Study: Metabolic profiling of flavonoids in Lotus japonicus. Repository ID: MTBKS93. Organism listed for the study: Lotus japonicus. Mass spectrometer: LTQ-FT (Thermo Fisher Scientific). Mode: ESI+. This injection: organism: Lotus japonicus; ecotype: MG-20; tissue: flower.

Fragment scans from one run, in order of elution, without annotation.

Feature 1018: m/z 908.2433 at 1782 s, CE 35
254.0610 2
381.0932 10
476.1381 18
477.1414 3
705.1647 4
762.1862 100
763.1896 33
851.2230 10
852.2263 4

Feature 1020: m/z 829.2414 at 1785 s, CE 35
216.8267 92
232.1751 86
273.0722 84
305.8519 89
373.7412 79
373.7488 72
419.4764 84
444.7084 81
496.3733 75
533.9180 75
544.1163 73
594.5411 89
617.1879 100
618.7372 78
627.8465 74
647.9860 74
656.5400 94
657.8633 80
657.9118 74
690.5176 79
707.1746 80
737.2802 77

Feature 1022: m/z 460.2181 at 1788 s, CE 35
129.0790 29
130.1509 19
145.8804 20
172.0789 27
176.8199 19
181.1685 24
197.0723 19
214.0288 22
222.1392 25
241.2259 24
263.1256 21
263.1279 100
276.3261 19
281.1384 83
300.3612 19
312.1953 20
329.3544 21
329.3710 19
360.7966 21
404.7721 31
414.9575 20
427.9843 19

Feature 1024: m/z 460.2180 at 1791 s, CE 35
133.9053 18
145.9398 17
148.1304 23
153.8744 24
190.0261 24
220.1737 20
227.1115 20
233.7859 19
239.9613 23
251.0953 22
263.1256 26
263.1279 100
281.1359 18
281.1385 83
304.1999 17
305.0811 19
311.2640 20
421.7399 19
421.7686 18
422.2837 19
425.1809 23
448.8421 21

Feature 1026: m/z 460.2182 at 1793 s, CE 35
122.8332 13
123.1383 13
140.9494 19
154.8417 15
156.9827 13
158.9268 13
199.0194 15
257.0612 14
263.1256 18
263.1280 100
272.9922 12
273.7659 13
280.3406 12
281.1227 12
281.1356 13
281.1384 43
320.6551 12
322.3842 15
387.1468 19
387.9272 12
420.7553 11
439.0743 12

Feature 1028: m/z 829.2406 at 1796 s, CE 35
248.1502 63
258.7976 74
265.8777 66
280.9700 69
296.9084 66
353.4107 69
411.2708 73
415.0883 73
415.8054 62
439.5131 71
454.9744 75
497.9022 67
500.7320 85
514.1198 86
527.1565 73
530.6121 61
542.2409 82
560.8267 60
623.0705 100
624.2130 88
656.4067 92
827.0509 65

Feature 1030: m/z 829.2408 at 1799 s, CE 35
230.2233 42
248.7539 62
255.2527 40
260.2496 41
309.8558 45
314.2158 64
319.8127 60
371.3504 43
433.1130 100
445.6718 47
446.7548 38
456.9504 46
478.8535 62
490.9633 55
577.8885 61
580.1487 60
599.5756 53
609.8466 39
627.4012 43
742.3672 67
770.1740 63
776.3746 44

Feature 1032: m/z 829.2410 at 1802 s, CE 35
236.1581 21
305.0786 21
309.3281 20
326.3609 22
327.7516 36
335.3350 22
358.8320 26
384.1963 22
390.6911 21
433.1132 100
454.9539 25
454.9733 23
484.9761 28
489.7919 25
608.5399 33
609.4147 21
609.4553 37
623.3084 22
685.5661 21
685.5722 22
774.7725 31
820.8987 24

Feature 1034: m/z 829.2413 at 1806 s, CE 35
231.1922 61
247.9172 59
355.7451 59
365.7866 63
410.7206 100
416.2399 59
441.4679 73
492.2346 56
509.3302 82
528.0800 61
583.3298 70
629.8411 78
648.2443 70
648.5811 65
662.0507 65
669.7770 62
679.7807 79
688.8268 83
692.6190 75
735.0199 56
814.8903 82
816.2913 76

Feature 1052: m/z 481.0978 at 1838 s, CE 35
120.9285 2
134.0074 3
177.8803 2
237.0889 2
319.0417 21
319.0450 100
376.2361 3
404.8362 3
409.4011 2
463.0872 6
470.2710 2
479.2834 2

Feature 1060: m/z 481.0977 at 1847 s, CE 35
182.9572 2
190.0868 2
319.0416 21
319.0450 100
463.0874 4

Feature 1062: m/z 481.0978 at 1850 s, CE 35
201.0865 2
319.0417 21
319.0450 100
463.0872 6

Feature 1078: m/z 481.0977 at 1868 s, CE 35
137.8609 2
179.8904 2
319.0417 21
319.0450 100
342.1524 2
352.2207 2
447.9025 3
450.5245 2
463.0865 3
476.1834 2
477.4561 3

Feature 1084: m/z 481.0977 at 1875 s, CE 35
125.1264 2
135.0358 2
169.9522 3
209.2104 3
319.0417 22
319.0450 100
320.2060 2
427.4319 2
434.3123 2
470.8369 3

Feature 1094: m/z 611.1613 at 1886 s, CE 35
224.0980 6
224.0994 5
303.0504 6
365.1860 11
366.1895 4
368.1491 6
397.2071 22
397.2123 95
398.2106 5
398.2156 26
436.1903 4
436.1967 16
448.1902 27
448.1966 100
449.1016 14
449.1078 50
449.1936 6
449.2000 26
465.1026 7
577.2546 26
578.2583 10
592.2549 4

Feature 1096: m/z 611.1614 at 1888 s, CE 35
224.0960 4
224.0978 8
224.0993 4
365.1862 9
368.1494 7
397.2071 24
397.2123 100
398.2104 5
398.2157 27
399.2191 2
436.1903 4
436.1967 19
437.2002 4
448.1902 30
448.1966 99
449.1935 7
449.2001 26
450.2037 2
577.2547 30
578.2582 11
591.2709 2
592.2550 3

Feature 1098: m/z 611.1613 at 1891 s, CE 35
224.0961 5
224.0979 9
224.0991 4
365.1862 11
366.1893 3
368.1495 7
397.2072 24
397.2120 78
398.2109 6
398.2155 18
436.1905 6
436.1968 20
437.2000 5
448.1906 32
448.1962 100
449.1937 7
449.1998 25
577.2438 4
577.2548 30
578.2581 10
591.2698 3
592.2550 4

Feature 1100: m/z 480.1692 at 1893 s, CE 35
137.0033 14
148.1714 19
155.1886 18
163.1619 12
163.2074 14
165.9755 13
172.1520 12
182.2206 12
252.1699 14
253.9901 13
258.1995 11
261.8191 12
278.8554 19
280.8194 18
321.7918 15
328.0061 13
341.1385 12
359.1493 100
391.1376 13
439.0890 17
444.3109 13
455.5288 13

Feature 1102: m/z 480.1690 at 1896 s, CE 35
176.0200 2
180.0767 2
282.0796 3
300.0902 7
311.1278 5
319.0414 13
319.0450 59
323.1278 5
324.1312 3
327.1230 3
329.1387 3
339.7217 2
341.1345 5
341.1386 25
342.1419 7
359.1449 14
359.1492 100
360.1526 24

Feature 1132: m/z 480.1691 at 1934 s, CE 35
235.0968 2
282.0795 2
291.1017 3
300.0900 5
311.1280 4
319.0449 10
323.1281 6
327.1230 3
329.1387 3
341.1345 5
341.1387 25
342.1420 3
359.1447 15
359.1493 100
360.1528 10

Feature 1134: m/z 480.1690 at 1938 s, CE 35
291.1016 3
300.0905 3
311.1284 4
319.0418 2
319.0451 10
323.1282 5
329.1385 4
341.1347 4
341.1387 27
342.1419 5
359.1448 14
359.1493 100
360.1526 15
439.9583 3

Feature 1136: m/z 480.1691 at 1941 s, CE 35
162.1654 2
205.8200 3
238.9562 3
282.0797 3
288.7697 3
300.0876 3
300.0899 6
311.1278 4
323.1278 6
323.1305 2
327.1235 4
329.1387 5
341.1345 7
341.1386 33
359.1446 15
359.1492 100
373.1223 3
399.9445 3
400.3069 3
454.1281 3
459.7147 3
462.1582 6

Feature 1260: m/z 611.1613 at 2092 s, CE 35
224.0959 3
224.0981 6
329.0657 3
365.1862 9
368.1491 4
397.2071 19
397.2122 68
398.2107 6
398.2155 24
431.0972 5
436.1904 5
436.1968 20
437.2025 3
448.1900 26
448.1966 100
449.1015 13
449.1079 50
449.1940 6
449.2000 27
560.2293 3
577.2546 22
578.2578 10

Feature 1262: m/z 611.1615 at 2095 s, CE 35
224.0962 4
224.0980 5
224.0993 6
365.1861 11
368.1491 6
397.2071 21
397.2122 85
398.2103 6
398.2156 26
431.0974 3
436.1906 4
436.1966 18
437.2002 6
448.1901 28
448.1967 100
449.1014 10
449.1080 45
449.1933 8
449.2000 31
577.2549 20
578.2577 11
592.2548 4

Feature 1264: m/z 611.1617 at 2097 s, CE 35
224.0960 3
224.0979 8
224.0992 4
365.1861 8
368.1490 6
397.2071 17
397.2122 62
398.2104 9
398.2155 29
436.1907 6
436.1968 22
437.2005 5
448.1902 31
448.1964 100
449.1014 5
449.1077 19
449.1938 9
449.1998 32
450.2034 3
577.2428 3
577.2549 22
578.2581 14

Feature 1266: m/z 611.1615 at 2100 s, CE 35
224.0960 5
224.0979 9
224.0992 4
365.1861 9
368.1494 8
397.2072 20
397.2121 70
398.2107 7
398.2155 24
436.1904 5
436.1970 20
437.2002 4
448.1902 33
448.1964 100
449.1932 9
449.1998 31
450.2040 3
577.2546 25
578.2579 12
591.2712 2

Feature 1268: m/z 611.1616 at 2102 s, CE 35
224.0962 4
224.0980 10
224.0992 4
365.1862 8
368.1495 8
397.2072 23
397.2120 76
398.2154 23
399.2194 2
434.1812 4
436.1910 5
436.1969 21
437.2003 5
448.1905 33
448.1963 100
449.1937 8
449.2001 28
450.2037 2
577.2438 4
577.2547 26
578.2581 11
592.2542 3

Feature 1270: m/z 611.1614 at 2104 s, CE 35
224.0961 5
224.0980 10
224.0993 4
365.1861 8
366.1893 2
368.1494 6
397.2073 24
397.2120 80
398.2108 5
398.2155 20
436.1906 5
436.1969 15
437.2003 3
448.1906 34
448.1964 100
449.1935 7
449.2001 24
450.2041 3
577.2438 4
577.2548 28
578.2582 10
592.2551 3

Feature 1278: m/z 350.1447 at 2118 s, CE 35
166.0666 11
187.0603 2
213.0395 4
231.0482 32
231.0497 60
249.0585 11
249.0608 21
258.0589 4
258.0611 9
276.0714 2
288.1445 7
314.1237 11
332.1306 35
332.1342 100

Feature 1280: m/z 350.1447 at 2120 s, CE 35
166.0666 12
213.0395 2
231.0482 27
231.0497 44
249.0585 9
249.0607 21
258.0589 3
258.0605 7
276.0715 2
288.1445 5
314.1239 9
332.1307 34
332.1341 100

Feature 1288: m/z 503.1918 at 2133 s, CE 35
141.1441 7
142.9997 5
219.8583 6
242.9872 4
246.1242 4
291.1016 6
307.2325 5
307.2411 5
308.3242 5
308.8911 5
311.1249 8
311.1280 38
323.1244 16
323.1281 95
341.1344 7
341.1386 38
368.6996 5
383.0249 4
445.7074 6
468.3984 4
485.1730 13
485.1807 100

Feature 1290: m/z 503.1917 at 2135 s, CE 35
127.0762 7
135.0294 5
165.9169 5
194.0481 5
233.8395 5
258.3266 5
288.7528 5
298.9579 6
311.1247 10
311.1278 45
323.1244 20
323.1279 85
341.1386 35
376.4122 6
393.3460 6
428.6841 6
437.4009 8
460.8802 6
473.1805 8
480.5155 5
485.1807 100
485.3119 6

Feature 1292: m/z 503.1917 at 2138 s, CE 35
169.1420 7
174.9090 6
186.9897 6
187.2186 7
204.8828 5
213.8587 5
231.0442 6
231.9602 5
259.0786 6
266.8694 7
279.3175 5
311.1243 7
311.1279 36
323.1246 18
323.1280 88
341.1386 39
427.0973 7
473.1807 9
475.9306 8
476.0772 6
485.1733 14
485.1806 100

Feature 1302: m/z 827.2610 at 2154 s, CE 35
229.0715 68
234.9297 90
278.8039 61
291.0828 56
301.7134 59
326.9487 72
345.2520 67
347.4171 59
367.3925 87
371.6956 56
394.9240 59
483.3154 65
484.5475 100
484.7368 72
503.7612 68
540.9039 65
540.9323 77
632.8940 81
671.4403 65
685.6157 68
696.3074 58
770.3220 61

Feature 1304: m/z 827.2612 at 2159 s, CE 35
253.0412 31
270.8925 33
276.1139 31
279.1177 43
290.0039 50
327.1465 34
436.8539 33
438.0833 41
636.8541 31
651.4147 35
658.2183 48
658.2347 30
676.5820 31
682.2079 39
686.3898 36
701.7388 31
717.5539 33
717.5941 31
719.3810 37
735.7898 42
781.2678 100
802.8477 30

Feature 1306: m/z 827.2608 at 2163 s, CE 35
236.2857 16
294.8045 17
302.7973 19
339.7846 20
415.9213 17
416.4710 24
441.4346 17
447.4587 24
554.3963 16
554.4163 16
575.9802 25
586.6372 17
636.0887 16
677.5594 17
678.7291 18
689.0967 17
689.2042 41
706.2090 27
738.1764 21
781.2659 100
783.8687 19
813.3190 23

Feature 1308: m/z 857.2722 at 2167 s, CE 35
331.2469 9
367.9184 10
407.4509 7
423.3495 7
445.8941 9
449.0840 7
449.1003 15
449.1076 100
468.4313 8
492.8918 11
546.4247 10
589.8400 8
613.5385 8
628.5844 8
636.5923 7
689.2042 17
696.0853 8
711.1817 8
711.2125 30
727.8090 11
753.0005 10
755.9018 9

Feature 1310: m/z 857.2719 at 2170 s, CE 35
240.2568 7
243.9451 6
248.1199 7
262.2579 7
303.0506 8
341.8236 9
348.2201 7
351.2037 7
420.7789 10
429.8847 10
449.1078 100
470.0618 6
492.8351 7
492.8845 6
501.1676 8
630.5605 7
642.3467 6
689.2062 9
699.5040 10
711.1957 9
711.2129 64
839.2625 12

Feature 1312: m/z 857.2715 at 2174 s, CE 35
285.1158 6
287.8176 5
322.0991 6
327.7520 5
411.8450 5
447.6721 7
449.1014 15
449.1081 100
452.1011 5
454.7004 7
498.2080 5
498.2344 6
501.7395 6
566.3597 9
575.1399 11
598.0106 6
682.3130 5
711.1968 13
711.2136 63
785.1759 5
796.7526 5
839.2621 18

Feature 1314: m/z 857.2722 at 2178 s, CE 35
236.9999 7
278.2333 7
301.6938 7
434.4902 7
438.2365 7
449.1017 18
449.1082 100
455.2479 9
484.6660 7
493.2809 10
499.2536 7
500.7353 8
535.5535 9
558.7114 9
566.8119 12
573.3614 9
612.2407 10
665.7368 8
678.4777 7
686.1200 8
711.1960 15
711.2137 55

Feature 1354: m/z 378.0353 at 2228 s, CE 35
103.3328 2
154.9988 10
309.9974 100

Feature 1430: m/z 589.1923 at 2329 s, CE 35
168.1162 3
204.9861 3
206.9524 3
311.1278 19
323.1277 20
325.1435 4
341.1385 5
378.3027 4
401.1379 4
417.1181 3
419.1492 3
421.3824 3
427.7928 3
463.7389 3
505.1497 7
523.1506 3
523.1599 20
541.1705 23
541.8888 4
559.1704 14
559.1812 100
582.3331 3

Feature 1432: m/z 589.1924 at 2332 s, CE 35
244.2736 2
290.8155 2
311.1246 3
311.1278 16
323.1246 3
323.1279 15
325.1437 4
335.1276 4
335.1304 2
347.1278 3
365.1382 3
401.1378 4
417.1181 2
435.1281 3
505.1405 2
505.1496 12
523.1600 17
541.1607 4
541.1706 24
559.1704 17
559.1811 100
571.1807 3

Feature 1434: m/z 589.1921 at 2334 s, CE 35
311.1280 17
323.1244 3
323.1279 18
325.1436 3
335.1281 4
341.1379 3
347.1279 3
353.1377 3
365.1384 4
377.1384 3
401.1382 3
417.1182 4
419.1486 3
435.1284 3
505.1407 2
505.1492 11
523.1509 4
523.1600 20
541.1610 4
541.1707 26
559.1707 17
559.1812 100

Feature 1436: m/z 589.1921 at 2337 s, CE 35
151.9874 4
188.7964 3
204.2478 3
311.1278 21
315.1411 3
323.1241 3
323.1277 14
325.1433 4
375.2167 3
395.4848 3
426.0680 3
463.1147 3
485.5613 3
498.5726 3
505.1494 11
523.1599 15
523.1653 5
541.1600 3
541.1705 23
559.1707 15
559.1812 100
583.0488 4

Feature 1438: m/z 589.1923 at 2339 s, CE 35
168.7960 5
195.0899 4
196.1285 4
248.9819 4
311.1278 16
323.1245 4
323.1278 14
335.1282 4
401.1377 4
482.6824 5
505.1488 10
512.4641 5
512.5914 4
515.5385 4
515.5600 4
523.1599 17
529.9124 3
541.1602 4
541.1707 23
559.1705 14
559.1811 100
587.4811 5

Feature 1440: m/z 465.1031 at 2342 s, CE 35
333.0570 22
333.0607 100

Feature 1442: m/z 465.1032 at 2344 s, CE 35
333.0570 22
333.0606 100

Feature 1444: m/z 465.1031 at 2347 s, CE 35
333.0569 20
333.0606 100

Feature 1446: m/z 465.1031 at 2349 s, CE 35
333.0569 20
333.0607 100

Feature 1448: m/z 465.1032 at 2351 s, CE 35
333.0570 23
333.0607 100

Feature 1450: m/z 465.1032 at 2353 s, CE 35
333.0571 23
333.0606 100

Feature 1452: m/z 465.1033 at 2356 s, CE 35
333.0569 20
333.0606 100

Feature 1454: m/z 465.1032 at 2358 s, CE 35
333.0570 24
333.0607 100

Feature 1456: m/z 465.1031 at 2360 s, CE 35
333.0571 21
333.0606 100
447.0926 2

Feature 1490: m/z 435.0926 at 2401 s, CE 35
113.0348 2
116.9425 2
125.1670 2
194.0407 2
235.2966 2
285.3408 2
303.0061 2
303.0471 21
303.0501 100
338.2297 2
399.0713 4
417.0817 6

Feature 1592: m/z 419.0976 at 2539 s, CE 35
287.0525 25
287.0551 100
383.0761 5
401.0866 4

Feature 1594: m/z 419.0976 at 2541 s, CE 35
287.0525 25
287.0551 100
383.0762 4
401.0869 3

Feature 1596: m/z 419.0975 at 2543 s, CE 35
287.0525 25
287.0551 100
383.0763 5
401.0867 5

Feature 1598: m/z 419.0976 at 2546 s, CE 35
287.0524 26
287.0551 100
383.0763 5
401.0869 4
